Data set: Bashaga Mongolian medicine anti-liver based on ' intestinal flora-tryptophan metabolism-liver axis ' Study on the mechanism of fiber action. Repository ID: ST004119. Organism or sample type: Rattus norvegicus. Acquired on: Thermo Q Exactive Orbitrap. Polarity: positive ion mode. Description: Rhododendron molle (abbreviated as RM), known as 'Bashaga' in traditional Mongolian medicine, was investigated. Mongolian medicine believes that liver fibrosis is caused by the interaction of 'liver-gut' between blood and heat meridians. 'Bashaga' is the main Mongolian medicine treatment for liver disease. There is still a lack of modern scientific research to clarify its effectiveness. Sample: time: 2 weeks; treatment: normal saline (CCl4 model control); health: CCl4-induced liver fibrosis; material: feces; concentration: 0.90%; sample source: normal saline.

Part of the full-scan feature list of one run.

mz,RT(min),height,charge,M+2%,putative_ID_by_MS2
276.8968,0.07,3.4e6,-,-,
146.1653,0.93,4.7e6,1,-,
100.0249,0.97,2.7e7,1,19,
105.0038,0.97,2.6e7,1,19,
223.9891,0.97,1.2e7,1,23,
123.0407,0.97,1.2e7,1,13,
143.9970,0.97,8.6e6,-,-,
232.9231,0.97,7.6e6,1,13,
118.0353,0.97,6.1e6,1,22,
102.9708,0.97,5.3e6,-,-,
255.9390,0.97,5.2e6,1,13,
257.9772,0.97,5.0e6,-,-,
101.0257,0.97,4.7e6,-,-,
265.0157,0.97,4.7e6,1,-,
169.0460,0.97,4.4e6,-,-,
250.9335,0.97,3.5e6,1,14,
190.9889,0.97,3.4e6,-,-,
287.9593,0.97,3.2e6,-,-,
402.9363,0.97,3.2e6,1,-,
273.9495,0.97,2.8e6,1,-,
141.0510,0.97,2.5e6,1,-,
128.0246,0.97,2.4e6,-,-,
128.0196,1.00,3.3e8,1,15,
110.0092,1.00,1.9e8,1,13,
218.9838,1.00,1.3e8,1,28,
241.9997,1.00,7.1e7,1,25,
151.0354,1.00,6.5e7,1,14,
129.0203,1.00,4.2e7,1,4,
200.9732,1.00,3.4e7,1,27,
146.0300,1.00,2.6e7,1,14,
216.9509,1.00,2.5e7,1,13,
125.9866,1.00,2.3e7,1,-,
111.0099,1.00,2.3e7,1,4,
234.9613,1.00,1.5e7,1,15,
152.0362,1.00,7.8e6,1,-,
286.9586,1.00,7.5e6,-,-,
400.9390,1.00,5.0e6,-,-,
198.9402,1.00,5.0e6,-,-,
132.9984,1.00,4.9e6,1,14,
239.9667,1.00,4.6e6,-,-,
182.9624,1.00,3.3e6,1,23,
268.9480,1.00,3.0e6,-,-,
147.0308,1.00,2.9e6,-,-,
401.9400,1.00,2.8e6,-,-,
123.0142,1.00,2.7e6,-,-,
156.0143,1.00,2.7e6,1,19,
288.9557,1.00,2.5e6,-,-,
147.0252,1.00,2.3e6,-,-,
222.9788,1.00,2.3e6,-,-,
416.9165,1.00,2.3e6,1,-,
114.9880,1.00,2.1e6,-,-,
147.1130,1.03,1.2e7,1,-,
189.1600,1.11,2.9e7,1,-,Nepsilon;nepsilon;nepsilon-trimethyllysine; C9H20N2O2 [M+H]+
209.1288,1.11,3.9e6,-,-,C11H17N2O2+
188.1761,1.14,7.4e6,1,-,
175.1193,1.18,6.1e6,1,-,Arginine; C6H14N4O2 [M+H]+
164.1285,1.21,1.2e7,1,-,
219.0269,1.21,6.7e6,-,-,
269.1611,1.21,5.5e6,1,-,
205.1550,1.21,2.8e6,1,-,
273.1448,1.21,2.6e6,-,-,C12H21N2O5+
249.0458,1.21,2.3e6,-,-,
187.1445,1.21,2.1e6,-,-,
262.0496,1.21,2.0e6,-,-,C8H12N3O5S+
130.0502,1.25,1.8e7,1,-,
203.0529,1.25,1.5e7,1,-,
319.1615,1.25,9.0e6,1,-,C12H23N4O6+
381.0796,1.25,7.4e6,1,-,
120.0660,1.25,7.1e6,-,-,C4H10NO3+
451.0304,1.25,4.2e6,-,-,
270.9669,1.25,3.8e6,-,-,
147.0767,1.25,3.3e6,-,-,
152.0709,1.25,3.1e6,-,-,
102.0556,1.25,2.9e6,-,-,
289.1509,1.25,2.9e6,-,-,
169.0975,1.25,2.7e6,-,-,
239.1393,1.25,2.0e6,-,-,
148.0607,1.28,5.0e7,1,-,C5H9NO4 [M+H]+
137.0712,1.28,2.9e7,-,-,1-Methylnicotinamide; C7H9N2O [M]+
159.0767,1.28,2.5e7,1,-,C6H11N2O3+
176.1033,1.28,2.4e7,1,15,Citrulline; C6H13N3O3 [M+H]+
204.0870,1.28,1.4e7,1,-,C8H14NO5+
280.9957,1.28,7.5e6,1,8,
174.9691,1.28,4.6e6,-,-,
132.1134,1.28,4.5e6,-,-,
164.0921,1.28,4.2e6,-,-,
115.0871,1.28,3.9e6,-,-,
206.1026,1.28,3.7e6,-,-,
198.0975,1.28,3.2e6,-,-,
294.0034,1.28,2.4e6,-,-,
234.9903,1.28,2.2e6,-,-,
180.0869,1.28,2.1e6,-,-,
162.1127,1.32,4.3e7,1,-,C7H16NO3+
246.1815,1.32,2.1e7,1,-,
112.0511,1.32,1.5e7,-,-,
160.0971,1.32,1.3e7,1,-,
202.0713,1.32,7.7e6,-,-,
148.0970,1.32,7.4e6,1,-,
118.0867,1.32,7.0e6,1,-,
176.1283,1.32,7.0e6,-,-,
265.1119,1.32,6.5e6,-,-,Thiamine; C12H17N4OS [M]+
202.1916,1.32,2.5e6,-,-,
265.0009,1.32,2.2e6,-,-,
250.9851,1.35,5.5e6,-,-,
132.1022,1.39,1.9e8,1,-,C6H14NO2+
225.1236,1.39,1.1e7,-,-,C11H17N2O3+
360.1501,1.39,7.4e6,1,-,
325.1131,1.39,5.1e6,1,-,
443.0486,1.39,4.2e6,1,-,
365.1057,1.39,4.0e6,1,-,
175.0716,1.39,3.8e6,-,-,
192.9797,1.39,3.1e6,-,-,
370.0834,1.39,2.7e6,2,-,
145.0498,1.39,2.6e6,-,-,
144.0658,1.39,2.0e6,-,-,
146.1178,1.42,2.2e7,-,-,
116.0710,1.42,1.9e7,-,-,C5H9NO2 [M+H]+
138.0552,1.42,1.6e7,1,-,
186.0764,1.42,3.9e6,-,-,
141.0661,1.46,3.2e7,1,1,
144.1022,1.46,2.3e7,1,-,
212.1032,1.46,8.6e6,1,-,
176.0920,1.46,6.8e6,1,-,C7H14NO4+
255.1341,1.46,3.7e6,-,-,
189.1236,1.46,2.9e6,-,-,
276.1193,1.46,2.8e6,-,-,
175.1080,1.46,2.4e6,-,-,
246.1087,1.46,2.0e6,-,-,
160.1334,1.49,2.5e7,1,-,
123.0557,1.53,3.2e6,-,-,C6H7N2O+
184.0720,1.53,2.1e6,1,-,
128.9511,1.60,3.1e6,-,-,
141.9588,1.78,4.5e7,1,3,
159.9694,1.78,2.2e7,1,7,
139.9635,1.78,2.7e6,-,-,
200.9726,1.78,2.2e6,-,-,
118.9430,1.78,2.1e6,-,-,
212.1032,1.81,2.3e6,-,-,
118.0867,1.92,6.4e6,1,-,
174.0764,1.92,2.6e6,1,-,
136.0620,2.03,9.5e7,1,-,
160.1334,2.03,2.9e7,1,-,
141.0660,2.03,1.1e7,1,-,
152.0569,2.03,6.8e6,1,-,C5H6N5O+
186.0876,2.03,5.2e6,1,-,
123.0557,2.03,4.4e6,1,3,C6H7N2O+
146.1178,2.03,3.3e6,-,-,
130.0866,2.03,2.9e6,1,-,C6H12NO2+
146.1541,2.03,2.8e6,-,-,
113.0350,2.06,1.1e7,1,-,
245.1498,2.06,4.1e6,1,-,C11H21N2O4+
212.9595,2.06,2.9e6,-,-,
264.1444,2.06,2.6e6,1,6,
246.1338,2.06,2.5e6,1,-,
238.1551,2.10,3.0e6,1,-,C12H20N3O2+
150.0585,2.14,1.2e7,1,-,C5H11NO2S [M+H]+
133.0320,2.14,3.8e6,1,5,
137.0711,2.14,3.4e6,1,-,
124.0397,2.17,8.2e7,1,-,C6H6NO2+
155.0817,2.17,1.1e7,1,-,C7H11N2O2+
139.0504,2.21,1.1e7,1,-,Urocanic acid; C6H6N2O2 [M+H]+
145.1337,2.24,2.0e6,-,-,
182.9855,2.28,7.0e6,-,-,
131.9745,2.28,3.4e6,1,-,
158.9616,2.28,2.4e6,-,-,
303.1552,2.35,2.7e6,-,-,
137.0460,2.38,1.0e8,1,-,
160.1334,2.38,7.4e7,1,-,C8H18NO2+
166.0726,2.38,2.3e7,-,-,7-MeG; C6H7N5O [M+H]+
230.1865,2.38,1.1e7,1,-,
259.1291,2.38,1.0e7,1,-,
170.0814,2.38,7.2e6,-,-,pyridoxine; C8H11NO3 [M+H]+
245.1862,2.38,6.5e6,-,-,
192.1597,2.38,5.0e6,-,-,
245.1500,2.38,3.5e6,-,-,
255.1341,2.38,3.3e6,-,-,
299.1603,2.38,2.9e6,-,-,
187.1080,2.38,2.9e6,-,-,
250.1552,2.38,2.6e6,-,-,
156.0657,2.38,2.6e6,-,-,
260.1244,2.38,2.6e6,-,-,
152.0708,2.38,2.5e6,-,-,
247.1291,2.38,2.3e6,-,-,
146.1177,2.38,2.3e6,-,-,
188.0920,2.38,2.3e6,-,-,
217.1186,2.38,2.3e6,-,-,
230.1390,2.38,2.2e6,-,-,
273.1446,2.38,2.1e6,-,-,
153.0409,2.42,1.9e7,-,-,
204.1346,2.42,8.9e6,-,-,C8H18N3O3+
271.1403,2.42,4.0e6,-,-,
303.1190,2.42,2.4e6,-,-,
229.1549,2.45,2.5e7,1,-,C11H21N2O3+
182.0815,2.45,1.6e7,1,-,
267.1342,2.45,8.8e6,1,-,C13H19N2O4+
209.1288,2.45,5.6e6,1,-,
136.0760,2.45,5.5e6,-,-,
174.1240,2.45,5.1e6,-,-,C7H16N3O2+
241.1549,2.45,4.0e6,1,-,C12H21N2O3+
230.1138,2.45,3.3e6,-,-,
268.1043,2.45,2.9e6,-,-,
136.0620,2.45,2.9e6,-,-,
276.1080,2.45,2.7e6,-,-,
152.0569,2.45,2.4e6,-,-,
227.1392,2.45,2.4e6,-,-,
252.1094,2.45,2.4e6,-,-,
123.0445,2.45,2.1e6,-,-,
260.1971,2.45,2.0e6,-,-,
274.1035,2.45,2.0e6,1,-,
132.1022,2.48,4.3e7,1,-,
196.0971,2.48,3.9e7,1,-,C10H14NO3+
184.0607,2.48,9.5e6,1,-,
144.0658,2.48,6.8e6,-,-,
261.1448,2.48,3.1e6,-,-,
300.1920,2.48,2.3e6,-,-,
151.0617,2.48,2.2e6,-,-,
239.1392,2.48,2.2e6,-,-,
224.1284,2.48,2.2e6,-,-,
194.1179,2.48,2.1e6,-,-,
150.0916,2.52,1.2e7,1,-,
166.0502,2.52,3.1e6,-,-,
215.1393,2.52,2.7e6,-,-,C10H19N2O3+
180.1021,2.52,2.4e6,-,-,
362.1600,2.52,2.1e6,-,-,
160.0760,2.52,2.0e6,-,-,
174.1492,2.56,7.6e6,-,-,
210.1128,2.56,5.5e6,1,-,C11H16NO3+
217.1550,2.56,2.9e6,-,-,
127.0506,2.56,2.6e6,-,-,Thymine; C5H6N2O2 [M+H]+
113.9641,2.59,2.0e7,1,-,
167.0567,2.59,5.9e6,-,-,
297.1448,2.59,2.2e6,-,-,
269.1498,2.59,2.0e6,1,-,
226.1077,2.63,8.3e6,1,-,C11H16NO4+
158.0815,2.63,5.6e6,-,-,
120.0812,2.66,3.1e7,-,-,C8H10N+
166.0866,2.66,2.8e7,1,-,Phenylalanine; C9H11NO2 [M+H]+
223.1444,2.66,5.9e6,1,-,
228.0505,2.66,5.0e6,-,-,
336.1556,2.66,2.5e6,-,-,
220.1182,2.70,9.6e6,-,-,C9H18NO5+
267.1706,2.70,7.4e6,1,-,
346.1653,2.70,4.6e6,-,-,
233.1498,2.70,3.9e6,1,12,
154.0501,2.70,3.3e6,-,-,
128.1437,2.70,3.1e6,-,-,C8H18N+
203.1393,2.70,2.3e6,-,-,
283.1655,2.70,2.1e6,-,-,
255.1342,2.73,3.4e6,1,-,C12H19N2O4+
271.1655,2.77,1.2e7,1,-,
295.1656,2.77,1.1e7,1,-,
208.0607,2.77,6.6e6,-,-,C10H10NO4+
240.1233,2.77,2.9e6,-,-,C12H18NO4+
231.1707,2.80,7.7e6,1,-,
305.1709,2.80,2.0e6,-,-,C13H25N2O6+
325.1763,2.84,1.0e7,1,-,
188.0710,2.84,6.9e6,-,-,
205.0976,2.84,2.4e6,-,-,Tryptophan; C11H12N2O2 [M+H]+
248.1496,2.84,2.2e6,-,-,
385.1762,2.84,2.0e6,-,-,
197.1289,2.87,4.1e6,-,-,C10H17N2O2+
234.1241,2.87,2.6e6,-,-,C12H16N3O2+
220.1547,2.87,2.0e6,-,-,C10H22NO4+
144.0811,2.95,7.3e6,1,-,C10H10N+
330.1200,2.95,5.1e6,-,-,
263.1391,2.95,2.3e6,-,-,
122.0968,2.98,2.6e7,1,-,C8H12N+
190.0501,2.98,2.2e7,1,-,
245.1863,2.98,1.0e7,1,-,C12H25N2O3+
235.1114,2.98,2.9e6,-,-,
278.1964,2.98,2.8e6,1,-,C13H28NO5+
387.1563,2.98,2.8e6,-,-,
302.1965,2.98,2.0e6,-,-,
208.0607,3.02,9.7e7,1,-,C10H10NO4+
162.0552,3.02,8.8e7,1,-,C9H8NO2+
258.2066,3.02,1.3e7,1,-,C14H28NO3+
172.5202,3.02,7.5e6,-,-,
303.0064,3.02,4.4e6,-,-,
230.0426,3.02,3.3e6,-,-,
275.1391,3.02,3.1e6,-,-,C15H19N2O3+
134.0603,3.02,2.7e6,-,-,
231.1130,3.05,3.3e6,1,-,
130.1593,3.09,3.8e8,1,-,
154.9905,3.09,2.9e7,1,-,
269.1749,3.09,1.6e7,1,-,
279.1705,3.09,6.1e6,1,-,
439.1865,3.09,5.1e6,-,-,
251.1644,3.09,2.5e6,-,-,
520.2813,3.09,2.3e6,-,-,
382.1314,3.09,2.2e6,-,-,
110.0205,3.12,1.8e7,-,-,
235.1694,3.16,5.4e6,-,-,
306.1913,3.16,5.3e6,1,-,C14H28NO6+
179.0705,3.16,5.2e6,-,-,C10H11O3+
326.1051,3.16,3.9e6,-,-,
223.1695,3.16,3.5e6,-,-,
340.0845,3.16,3.4e6,-,-,
336.2381,3.16,2.0e6,-,-,
135.1171,3.19,9.5e6,-,-,
227.1280,3.19,6.9e6,1,-,C12H19O4+
195.1383,3.19,5.7e6,-,-,C12H19O2+
191.1069,3.19,4.2e6,-,-,
213.1488,3.19,4.1e6,-,-,
163.1119,3.19,3.9e6,-,-,
209.1175,3.19,3.7e6,-,-,C12H17O3+
365.2326,3.19,2.8e6,1,-,
121.1016,3.19,2.7e6,-,-,
566.4277,3.19,2.2e6,1,-,
118.0656,3.19,2.2e6,-,-,
192.0657,3.23,2.9e7,1,-,C10H10NO3+
146.0602,3.26,2.5e7,1,-,C9H8NO+
396.8016,3.26,8.2e6,2,-,
679.5115,3.26,7.4e6,1,-,
340.2596,3.26,6.6e6,2,-,
701.4933,3.26,4.7e6,1,-,
193.1226,3.26,4.0e6,1,-,
814.5772,3.26,3.8e6,1,-,
468.3072,3.26,3.3e6,1,-,
395.2908,3.26,3.1e6,1,-,
174.0552,3.26,2.7e6,-,-,
128.0498,3.26,2.4e6,-,-,
453.3438,3.30,9.5e6,2,-,
509.8860,3.30,5.1e6,2,-,
792.5953,3.30,5.0e6,1,13,
211.1331,3.30,3.1e6,-,-,
905.6797,3.30,2.8e6,1,-,
235.1078,3.30,2.8e6,-,-,
164.0708,3.37,1.8e7,1,-,
593.3336,3.37,9.7e6,1,-,
364.2330,3.37,5.9e6,-,-,
651.3022,3.37,5.0e6,1,-,
191.0817,3.37,2.7e6,-,-,
450.2966,3.37,2.1e6,-,-,
595.3492,3.41,1.4e8,1,7,
180.1021,3.41,6.1e6,1,-,C10H14NO2+
452.3119,3.41,4.0e6,1,-,
219.0654,3.41,2.6e6,-,-,C12H11O4+
177.0549,3.44,6.4e6,-,-,
305.1862,3.44,6.2e6,-,-,
389.1598,3.44,2.0e6,-,-,
197.0811,3.48,5.0e6,-,-,
195.0655,3.48,2.8e6,-,-,
179.0705,3.51,7.7e6,-,-,
172.2062,3.51,5.0e6,-,-,
233.1538,3.51,4.2e6,1,-,
137.0599,3.51,3.5e6,1,-,
313.1072,3.51,2.4e6,1,-,
295.0967,3.51,2.3e6,-,-,
373.1285,3.55,2.0e7,1,-,
408.1656,3.55,1.3e7,1,-,
381.3114,3.55,1.2e7,1,-,C22H41N2O3+
391.1390,3.55,5.3e6,1,-,
413.1210,3.55,4.5e6,1,-,
244.2274,3.55,4.5e6,1,-,
422.2752,3.55,3.8e6,-,-,
355.1179,3.55,3.4e6,-,-,
293.2113,3.55,2.6e6,1,-,
237.1851,3.55,2.6e6,-,-,
309.2063,3.55,2.5e6,1,-,
369.2255,3.55,2.3e6,-,-,
401.3377,3.58,6.1e6,1,-,C22H45N2O4+
393.2750,3.58,4.1e6,-,-,C22H37N2O4+
421.1496,3.58,3.2e6,1,-,
417.3324,3.58,3.0e6,1,-,
443.1317,3.58,2.4e6,-,-,
441.2024,3.62,3.5e6,1,-,
377.2801,3.65,6.9e6,1,-,C22H37N2O3+
345.1700,3.65,3.8e6,1,-,C20H25O5+
367.2101,3.65,2.1e6,-,-,
148.0759,3.69,1.4e7,-,-,C9H10NO+
222.1127,3.69,4.7e6,1,-,C12H16NO3+
102.0344,3.69,3.7e6,-,-,
163.0756,3.69,2.5e6,-,-,
395.2908,3.73,6.3e7,1,-,C22H39N2O4+
399.3221,3.73,1.1e7,1,-,
635.3078,3.73,3.4e6,1,-,
246.2431,3.73,3.2e6,-,-,C14H32NO2+
480.3175,3.73,2.6e6,-,-,
405.2640,3.73,2.2e6,1,-,
602.2235,3.73,2.1e6,1,-,
432.2419,3.73,2.0e6,-,-,
285.0759,3.76,3.5e7,1,-,
167.0705,3.76,6.5e6,1,-,
252.1233,3.76,3.4e6,1,-,C13H18NO4+
375.3222,3.76,3.2e6,1,-,
193.0862,3.76,3.2e6,-,-,
345.2427,3.76,3.2e6,-,-,
327.2320,3.76,3.0e6,-,-,
355.2634,3.76,2.8e6,1,-,C24H35O2+
211.0967,3.76,2.3e6,-,-,
387.2532,3.76,2.0e6,1,-,
379.2956,3.80,7.3e7,1,2,C22H39N2O3+
383.3269,3.80,1.0e7,1,-,C22H43N2O3+
361.2849,3.80,2.5e6,-,-,C22H37N2O2+
200.2375,3.91,4.8e8,1,1,C13H30N+
371.2582,3.91,3.1e6,1,-,C24H35O3+
124.0872,3.91,2.4e6,-,-,
389.2687,3.94,4.6e6,1,-,C24H37O4+
307.2017,3.98,3.1e7,1,-,
130.1593,3.98,1.2e7,-,-,
